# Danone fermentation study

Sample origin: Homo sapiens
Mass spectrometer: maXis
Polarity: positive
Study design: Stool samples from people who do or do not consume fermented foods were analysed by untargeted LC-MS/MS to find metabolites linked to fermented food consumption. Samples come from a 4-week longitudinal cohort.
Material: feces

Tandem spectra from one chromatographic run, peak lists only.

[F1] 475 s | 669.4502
156.821|34; 173.008|31; 186.124|34;
214.139|39; 216.922|32; 226.954|55;
272.168|23; 283.273|29; 311.288|28;
325.196|59; 340.232|27; 353.076|22;
365.135|42; 386.252|21; 389.254|48;
390.261|29; 407.204|69; 464.901|28;
485.310|26; 517.923|28; 617.317|25;
632.445|21; 633.420|26; 651.727|28;
665.993|25; 666.494|28; 666.916|32;
666.970|57; 667.096|28; 667.389|44;
667.447|74; 667.483|71; 667.632|28;
667.758|28; 667.873|22; 669.449|999

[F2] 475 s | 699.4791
115.077|51; 119.095|68; 156.102|53;
158.972|102; 164.936|51; 184.890|49;
186.917|53; 226.951|284; 244.167|102;
245.106|66; 261.110|53; 273.197|63;
287.191|49; 312.304|53; 337.105|91;
338.110|74; 354.891|63; 362.941|78;
369.204|57; 378.903|55; 427.802|53;
429.239|72; 437.187|51; 437.871|49;
476.301|85; 582.361|68; 584.788|57;
664.939|61; 670.458|53; 670.907|51;
696.079|57; 696.994|184; 697.383|76;
697.463|51; 697.558|61; 699.472|999

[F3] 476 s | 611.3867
117.089|45; 124.089|43; 168.046|36;
200.864|31; 200.944|37; 219.178|43;
226.930|36; 226.948|34; 283.262|36;
291.193|36; 327.215|33; 329.199|33;
337.039|45; 355.075|36; 363.153|45;
366.130|36; 393.351|34; 404.903|31;
427.280|36; 462.237|43; 471.338|37;
484.808|33; 489.327|31; 569.113|40;
576.343|46; 608.864|37; 608.916|114;
609.058|67; 609.335|106; 609.410|112;
609.473|100; 609.554|42; 609.854|69;
611.385|999

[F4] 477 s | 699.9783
90.979|31; 99.081|20; 117.089|43;
143.087|18; 158.963|24; 215.141|41;
226.952|117; 233.176|21; 273.189|21;
274.195|26; 311.287|27; 331.231|19;
337.106|73; 401.225|21; 430.917|57;
460.325|18; 532.420|26; 661.456|18;
694.833|20; 696.089|29; 696.469|18;
696.501|18; 696.941|18; 696.992|55;
697.373|22; 697.508|29; 697.576|20;
697.933|21; 697.987|25; 698.470|18;
699.980|999

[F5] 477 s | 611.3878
87.043|117; 90.978|39; 101.063|42;
140.959|34; 200.955|94; 226.949|64;
229.138|96; 242.852|33; 255.161|39;
258.161|38; 259.098|33; 265.964|36;
287.683|47; 299.168|38; 300.161|38;
320.867|33; 330.335|33; 336.840|31;
339.104|42; 365.135|42; 404.925|50;
445.324|34; 534.338|34; 580.046|31;
588.391|67; 608.317|30; 608.381|78;
608.924|121; 609.317|87; 609.355|68;
609.424|125; 609.787|45; 611.387|999

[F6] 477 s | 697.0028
117.090|799; 147.108|471; 158.962|400;
177.105|442; 215.140|457; 226.948|714;
228.957|428; 241.030|400; 273.182|414;
274.175|400; 299.730|385; 313.187|343;
337.105|828; 360.030|528; 362.938|385;
381.105|414; 411.826|514; 438.185|357;
489.730|328; 489.945|328; 499.192|371;
557.777|343; 604.753|400; 661.388|514;
670.460|371; 688.485|471; 693.466|628;
695.473|999; 696.995|728

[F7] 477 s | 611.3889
87.045|92; 145.090|21; 158.967|22;
173.077|24; 197.164|17; 200.122|22;
200.956|20; 203.133|23; 206.983|15;
208.106|14; 226.954|25; 229.147|16;
252.881|21; 258.155|20; 299.137|20;
336.923|23; 403.345|14; 487.354|14;
487.977|15; 530.340|13; 574.990|15;
588.399|20; 592.426|13; 608.406|17;
608.692|13; 608.909|93; 609.350|27;
609.414|98; 611.389|999

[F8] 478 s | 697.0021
117.090|359; 175.133|764; 186.119|202;
200.953|202; 215.145|418; 218.921|215;
226.942|346; 233.175|287; 234.170|268;
244.166|450; 273.187|424; 302.669|235;
311.288|229; 337.100|496; 346.834|189;
408.769|202; 487.365|209; 566.991|215;
610.410|222; 622.373|196; 626.367|196;
643.417|183; 678.090|202; 680.959|215;
687.675|209; 688.492|470; 692.449|202;
694.490|261; 696.996|999

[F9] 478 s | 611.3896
87.044|58; 132.990|19; 158.980|22;
200.119|37; 225.284|21; 226.946|19;
229.149|26; 287.690|17; 309.289|24;
316.206|31; 337.109|35; 404.913|50;
417.245|24; 487.340|20; 540.892|27;
573.651|19; 586.397|19; 586.924|19;
588.383|53; 589.892|26; 591.361|22;
608.413|23; 608.700|19; 608.909|87;
609.041|18; 609.418|120; 611.389|999

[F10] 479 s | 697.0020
90.976|373; 108.087|415; 116.075|296;
117.089|355; 175.136|643; 186.126|728;
192.926|279; 197.117|381; 226.955|974;
233.171|440; 244.166|779; 261.127|271;
271.152|322; 273.184|491; 302.720|279;
311.291|457; 337.099|677; 389.253|288;
418.287|516; 429.290|347; 447.288|322;
468.781|279; 487.334|296; 489.883|347;
653.419|296; 694.418|406; 694.474|364;
697.007|999

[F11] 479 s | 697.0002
115.076|130; 117.090|328; 175.130|316;
186.126|258; 215.161|197; 218.912|153;
221.133|117; 226.950|203; 233.175|341;
244.162|183; 255.157|133; 273.184|291;
331.223|264; 337.107|255; 558.859|128;
563.935|105; 621.414|136; 679.446|164;
688.493|250; 691.243|180; 694.417|228;
695.466|144; 697.006|999

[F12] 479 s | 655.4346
81.029|36; 107.953|40; 117.089|43;
140.063|36; 151.107|44; 177.013|37;
177.122|36; 222.886|37; 226.951|95;
235.162|41; 254.898|44; 257.253|53;
284.939|52; 312.116|37; 322.212|37;
329.192|36; 337.105|468; 338.106|232;
339.101|62; 346.931|36; 380.334|37;
383.143|50; 448.310|53; 546.428|44;
585.409|111; 631.405|49; 632.419|65;
632.942|46; 637.401|43; 645.432|38;
652.423|108; 652.741|81; 653.413|47;
653.459|155; 655.441|999

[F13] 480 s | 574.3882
90.977|45; 157.119|64; 181.145|49;
186.916|59; 210.123|64; 254.907|84;
271.217|54; 279.180|57; 298.946|54;
301.047|45; 302.861|59; 310.835|64;
319.231|79; 337.105|121; 337.215|67;
352.903|62; 371.940|84; 385.269|49;
404.774|69; 425.322|99; 445.310|49;
452.289|64; 487.336|47; 505.334|47;
507.346|49; 555.485|52; 571.327|45;
571.386|230; 571.605|69; 571.903|57;
574.391|999

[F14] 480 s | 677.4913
90.977|34; 117.090|193; 118.095|61;
137.109|91; 166.086|41; 175.136|141;
177.123|30; 184.886|51; 200.916|32;
204.152|32; 205.157|45; 233.177|49;
234.853|35; 254.856|34; 255.229|30;
262.186|35; 262.837|34; 291.217|53;
320.239|34; 320.858|35; 337.103|437;
337.184|43; 338.105|39; 339.118|36;
362.897|30; 364.984|47; 365.059|76;
365.137|999; 366.136|200; 431.315|35;
530.708|41; 539.001|30; 540.897|34;
607.389|42; 648.386|32; 673.934|74

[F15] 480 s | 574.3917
90.978|81; 100.917|112; 159.141|70;
164.917|158; 169.085|84; 175.137|102;
184.892|70; 189.911|67; 201.039|88;
203.129|84; 203.183|70; 252.844|74;
259.092|109; 261.121|123; 308.962|109;
313.195|81; 322.231|140; 337.103|137;
342.252|74; 353.217|91; 365.137|102;
392.299|77; 427.355|67; 448.789|70;
450.244|109; 453.355|67; 458.872|88;
507.337|203; 535.432|98; 547.826|70;
571.367|116; 571.450|105; 571.842|102;
572.224|70; 572.390|172; 574.389|999

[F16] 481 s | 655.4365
90.972|71; 183.211|30; 197.115|52;
226.951|88; 229.140|52; 244.877|33;
252.874|32; 264.917|45; 288.207|33;
296.929|36; 337.052|32; 337.107|314;
337.947|37; 338.105|317; 339.108|32;
395.262|39; 399.234|50; 408.100|39;
418.283|37; 445.284|35; 483.693|32;
519.223|39; 564.451|43; 580.687|33;
600.377|35; 603.705|47; 611.908|49;
619.401|46; 632.433|86; 634.460|37;
652.021|37; 652.411|76; 652.719|49;
653.078|40; 653.454|125; 655.433|999

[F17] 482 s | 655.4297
90.985|77; 115.074|69; 142.951|67;
181.141|104; 186.918|85; 191.118|104;
216.924|120; 226.951|139; 229.073|69;
244.944|72; 252.880|64; 258.162|125;
262.843|64; 307.159|72; 311.301|88;
322.891|77; 337.058|69; 337.105|967;
338.059|88; 338.108|999; 339.067|80;
365.141|67; 387.216|88; 419.232|69;
435.857|67; 562.919|91; 588.985|83;
608.351|72; 632.949|110; 636.525|88;
652.064|166; 652.394|203; 652.727|99;
652.906|125; 652.991|93; 655.431|956

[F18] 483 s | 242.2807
97.109|62; 135.991|66; 179.977|37;
205.158|39; 242.284|999

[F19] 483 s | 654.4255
135.006|31; 226.949|68; 242.851|30;
318.875|22; 323.105|28; 337.103|999;
338.108|241; 339.116|28; 387.225|23;
514.798|23; 547.315|20; 569.504|22;
585.925|26; 589.877|28; 619.395|22;
650.746|24; 651.449|29; 652.370|24;
652.434|42; 654.429|70

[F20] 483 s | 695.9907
89.060|452; 101.095|519; 117.091|773;
134.967|905; 157.107|443; 208.000|320;
215.148|999; 226.881|434; 226.950|547;
273.195|584; 302.140|311; 311.306|452;
313.206|311; 337.110|471; 429.281|405;
448.288|302; 448.334|434; 503.317|481;
505.335|443; 563.381|575; 648.949|311;
657.913|302; 688.483|707; 691.940|349;
692.441|528; 693.454|330; 693.505|490;
695.984|377

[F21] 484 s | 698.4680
117.089|60; 186.127|68; 214.139|32;
215.147|67; 226.948|52; 244.166|94;
273.100|36; 273.180|77; 302.206|79;
302.712|32; 311.298|43; 331.215|34;
337.103|77; 389.241|49; 427.307|33;
430.912|58; 437.892|37; 447.300|52;
505.333|64; 607.782|31; 688.480|33;
688.987|31; 695.980|40; 696.485|100;
698.472|999

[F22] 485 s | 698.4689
90.976|31; 115.074|50; 117.090|37;
158.970|37; 215.153|48; 216.148|29;
226.953|97; 251.183|24; 264.924|25;
313.199|24; 331.234|29; 337.099|42;
387.242|52; 389.185|33; 389.261|34;
431.903|25; 505.344|29; 531.868|23;
566.897|27; 662.905|39; 680.493|31;
688.443|24; 695.471|39; 695.933|33;
696.011|43; 696.099|27; 696.492|78;
696.600|27; 698.469|999

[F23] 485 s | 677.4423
99.083|48; 157.110|50; 158.961|55;
175.133|52; 189.114|61; 200.957|105;
216.929|55; 226.959|67; 233.167|73;
269.954|55; 270.977|52; 302.957|59;
337.106|613; 338.106|242; 339.119|57;
363.179|46; 365.137|999; 366.146|210;
367.144|75; 369.171|48; 404.910|105;
409.268|59; 430.901|65; 459.252|46;
470.270|57; 479.204|65; 518.330|50;
558.249|54; 581.463|50; 621.367|63;
640.322|54; 661.918|55; 674.507|54;
674.985|48; 675.496|73; 677.445|311

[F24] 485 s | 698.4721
101.097|16; 115.072|21; 214.140|21;
215.142|18; 218.922|20; 226.950|53;
243.167|32; 244.177|16; 273.180|17;
302.223|26; 416.980|18; 430.911|25;
447.108|17; 447.293|20; 558.876|18;
664.903|16; 672.616|21; 674.403|17;
680.391|18; 681.464|21; 688.501|21;
688.992|23; 694.667|18; 695.011|19;
695.055|18; 695.492|24; 695.998|28;
696.508|49; 696.770|19; 698.471|999

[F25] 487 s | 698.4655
90.976|38; 164.927|29; 226.952|71;
272.178|35; 273.694|29; 283.289|35;
293.201|32; 298.960|29; 302.198|35;
331.215|55; 335.223|30; 337.116|41;
362.933|44; 385.350|50; 387.214|29;
393.743|29; 398.789|31; 419.285|29;
430.911|34; 487.318|29; 554.366|29;
675.825|36; 677.429|32; 686.779|29;
694.951|39; 695.464|54; 695.560|31;
695.995|51; 696.490|76; 698.474|999

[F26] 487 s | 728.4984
115.077|38; 168.074|35; 184.895|38;
215.142|40; 233.178|35; 263.116|71;
290.853|43; 329.235|79; 357.273|49;
379.170|51; 589.037|37; 659.053|43;
662.464|40; 677.461|47; 691.697|47;
692.624|43; 698.435|54; 699.981|88;
714.977|38; 718.495|35; 724.462|65;
724.607|155; 724.977|54; 725.177|44;
725.532|59; 725.625|40; 725.847|38;
725.889|47; 725.995|87; 726.520|35;
728.500|999

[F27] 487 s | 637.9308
87.045|999; 90.977|211; 139.078|219;
141.162|211; 145.086|320; 158.961|632;
166.085|242; 203.123|242; 241.116|265;
258.163|258; 325.167|250; 325.202|765;
326.204|289; 329.241|398; 337.102|406;
362.930|398; 371.168|265; 430.920|320;
432.775|258; 483.352|258; 498.317|211;
513.432|203; 539.327|234; 564.692|203;
573.349|258; 598.244|234; 606.912|242;
617.406|726; 635.414|648

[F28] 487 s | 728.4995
117.090|24; 184.891|21; 186.126|28;
226.945|19; 227.004|19; 233.170|23;
255.163|19; 273.187|34; 291.216|24;
293.203|25; 423.009|19; 447.309|25;
594.339|20; 612.743|19; 680.941|20;
717.514|36; 724.487|29; 724.600|105;
724.967|24; 725.474|70; 725.547|77;
725.594|54; 725.845|34; 726.017|101;
726.176|20; 726.471|29; 726.527|79;
726.617|54; 728.500|999

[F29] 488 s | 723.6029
87.042|29; 117.085|32; 131.072|26;
216.923|60; 226.964|37; 244.165|56;
269.162|29; 291.718|62; 302.207|41;
302.716|27; 310.966|26; 337.103|62;
365.155|38; 371.233|30; 384.335|29;
418.754|27; 619.406|27; 688.353|31;
720.452|85; 720.953|45; 721.008|34;
721.449|41; 721.529|29; 723.605|999

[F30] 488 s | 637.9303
81.031|736; 87.045|563; 141.947|255;
158.126|240; 194.162|233; 226.947|406;
287.176|451; 294.866|285; 294.943|293;
325.197|315; 330.243|315; 337.106|759;
353.270|240; 354.232|210; 362.930|406;
363.874|225; 363.928|188; 369.234|195;
371.245|188; 421.804|255; 430.911|315;
588.422|195; 603.729|210; 617.400|639;
617.909|623; 620.523|255; 626.413|203;
635.405|270; 636.414|451; 637.926|999

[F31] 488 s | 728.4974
117.090|40; 175.134|29; 215.149|15;
233.176|14; 244.169|11; 282.199|9;
337.104|9; 420.896|12; 429.302|11;
504.337|10; 590.957|13; 660.492|9;
689.617|11; 692.825|9; 703.782|10;
710.777|10; 724.454|15; 724.538|9;
724.606|92; 724.974|22; 725.099|9;
725.469|19; 725.556|20; 725.607|37;
726.020|51; 726.519|58; 726.605|9;
726.758|9; 728.499|999

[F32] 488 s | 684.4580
115.076|49; 116.079|50; 117.098|86;
133.082|52; 137.135|49; 158.967|81;
184.890|79; 186.128|108; 186.902|95;
200.126|41; 200.947|59; 226.948|67;
287.191|85; 338.105|74; 345.173|41;
346.790|56; 353.246|58; 366.137|110;
367.134|43; 379.912|41; 388.846|65;
411.288|43; 417.243|58; 430.985|49;
533.323|43; 549.727|45; 566.980|43;
624.995|47; 678.305|56; 680.460|49;
681.399|47; 681.459|94; 681.953|43;
682.353|43; 682.479|54; 684.456|999

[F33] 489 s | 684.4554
158.966|65; 159.966|50; 186.120|49;
186.907|44; 200.124|40; 208.944|38;
214.135|41; 217.085|61; 229.144|55;
289.194|50; 294.862|38; 296.979|59;
302.188|38; 337.091|85; 366.140|100;
367.156|52; 389.249|49; 413.176|44;
470.791|41; 503.317|40; 588.152|53;
601.107|43; 621.428|81; 628.767|50;
632.436|40; 633.943|47; 661.970|69;
666.629|40; 680.923|53; 681.368|47;
681.446|62; 681.487|59; 681.945|44;
681.978|65; 682.463|49; 684.456|999

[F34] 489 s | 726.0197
90.974|138; 117.091|258; 175.131|352;
184.887|247; 205.938|142; 233.176|233;
302.208|138; 314.924|138; 447.296|200;
524.839|156; 621.326|138; 639.376|182;
659.807|131; 679.469|138; 704.480|131;
713.221|127; 723.288|160; 723.517|131;
723.604|461; 723.978|127; 724.463|999;
726.014|465

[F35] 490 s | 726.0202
99.080|115; 115.074|125; 117.091|298;
158.963|147; 233.170|150; 252.867|122;
273.186|150; 320.866|173; 389.256|208;
447.291|163; 563.378|118; 593.335|131;
621.411|170; 679.464|176; 717.510|183;
718.518|192; 723.402|189; 723.501|157;
723.602|275; 724.463|999; 726.018|579

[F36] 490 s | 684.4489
117.087|36; 130.064|29; 175.137|29;
193.149|25; 204.129|30; 204.926|26;
216.916|41; 245.041|31; 262.175|30;
264.056|34; 274.189|28; 310.863|28;
331.230|37; 366.141|51; 367.157|27;
371.248|34; 382.387|27; 383.374|32;
466.292|28; 478.842|34; 482.319|25;
547.044|27; 597.390|29; 613.455|44;
617.414|37; 631.284|26; 661.999|45;
663.601|25; 677.519|26; 680.953|40;
681.458|41; 682.462|64; 682.659|37;
684.455|999

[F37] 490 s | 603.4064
99.077|67; 102.086|69; 169.033|48;
184.891|54; 192.931|42; 203.130|71;
227.180|44; 230.926|42; 235.159|61;
284.807|42; 287.317|48; 290.962|54;
293.217|67; 295.187|61; 321.864|42;
335.191|73; 338.103|73; 339.120|63;
342.197|48; 400.029|65; 414.941|50;
455.350|54; 457.191|46; 463.340|59;
516.807|54; 517.320|52; 522.961|52;
545.700|44; 549.213|48; 573.859|42;
589.006|55; 597.260|48; 600.468|46;
601.408|97; 601.513|59; 603.406|999

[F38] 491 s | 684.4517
100.112|32; 110.087|32; 135.119|42;
184.884|52; 185.114|37; 186.122|66;
186.912|41; 229.148|79; 282.970|34;
295.279|38; 311.181|47; 323.146|34;
337.093|49; 338.107|65; 344.043|36;
363.171|40; 364.350|42; 366.138|91;
381.383|148; 415.741|34; 448.310|38;
619.414|62; 639.375|32; 643.482|34;
645.625|64; 646.641|54; 661.459|61;
661.944|35; 664.659|83; 680.448|37;
680.933|116; 681.448|102; 681.637|82;
681.957|67; 682.468|77; 684.455|999

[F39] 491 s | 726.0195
87.042|122; 101.096|292; 117.093|223;
175.134|236; 186.122|176; 215.141|182;
273.178|261; 371.239|145; 389.276|132;
447.292|342; 486.353|145; 503.038|129;
621.418|151; 682.065|192; 718.015|189;
722.495|157; 723.482|214; 723.606|267;
724.399|170; 724.460|427; 726.022|999

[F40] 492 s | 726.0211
115.075|151; 117.091|533; 158.125|151;
175.133|453; 200.958|178; 215.143|228;
226.883|141; 226.954|188; 233.173|188;
244.167|168; 255.168|137; 273.190|184;
291.218|161; 302.209|245; 303.217|174;
320.861|164; 329.189|144; 331.232|154;
390.261|161; 447.292|292; 505.333|151;
563.367|198; 621.413|292; 679.474|154;
680.441|218; 718.024|198; 722.487|151;
722.587|362; 722.995|161; 723.391|402;
723.590|271; 724.474|999; 726.022|969
